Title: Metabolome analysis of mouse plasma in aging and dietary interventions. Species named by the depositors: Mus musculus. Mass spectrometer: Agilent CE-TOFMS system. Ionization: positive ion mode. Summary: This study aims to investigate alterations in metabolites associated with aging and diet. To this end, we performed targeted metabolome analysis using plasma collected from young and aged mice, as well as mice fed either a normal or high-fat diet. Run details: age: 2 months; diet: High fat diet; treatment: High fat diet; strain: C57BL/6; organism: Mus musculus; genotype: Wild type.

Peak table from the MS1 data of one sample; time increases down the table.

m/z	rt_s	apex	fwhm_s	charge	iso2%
66.738	3102	3.9e3	6	-	-
65.780	3103	1.3e4	5	-	-
64.017	3103	3.6e3	53	-	-
385.291	3104	2.8e3	81	-	-
66.160	3104	1.3e4	19	-	-
457.353	3105	3.3e3	74	-	-
65.790	3106	1.3e4	7	-	-
162.995	3108	4.2e3	8	-	-
69.000	3110	5.3e3	11	-	-
68.020	3110	4.3e3	28	-	-
107.069	3110	3.6e3	16	-	-
67.204	3110	3.2e3	7	-	-
151.095	3112	4.3e3	14	-	-
153.031	3116	6.7e3	61	-	-
162.991	3116	4.5e3	11	-	-
67.300	3116	2.7e3	5	-	-
87.080	3117	3.0e3	43	-	-
297.239	3117	3.0e3	68	-	-
68.018	3118	3.8e3	7	-	-
164.984	3118	2.6e3	31	-	-
425.220	3120	7.0e3	27	-	-
116.986	3120	4.4e3	4	-	-
55.037	3122	1.0e4	5	-	-
425.213	3122	6.5e3	32	-	-
67.238	3124	2.9e3	6	-	-
107.072	3124	3.8e3	23	-	-
66.936	3125	3.4e3	5	-	-
66.822	3126	3.8e3	4	-	-
68.021	3127	4.5e3	21	-	-
66.422	3129	6.3e3	7	-	-
182.033	3130	3.2e3	180	-	-
125.039	3130	3.1e3	259	-	-
66.230	3131	8.1e3	5	-	-
67.304	3132	2.7e3	5	-	-
67.285	3133	2.7e3	5	-	-
267.228	3134	2.6e3	27	-	-
97.171	3134	6.8e3	129	-	-
457.346	3134	2.6e3	6	-	-
93.090	3136	5.1e3	31	-	-
66.912	3136	3.5e3	6	-	-
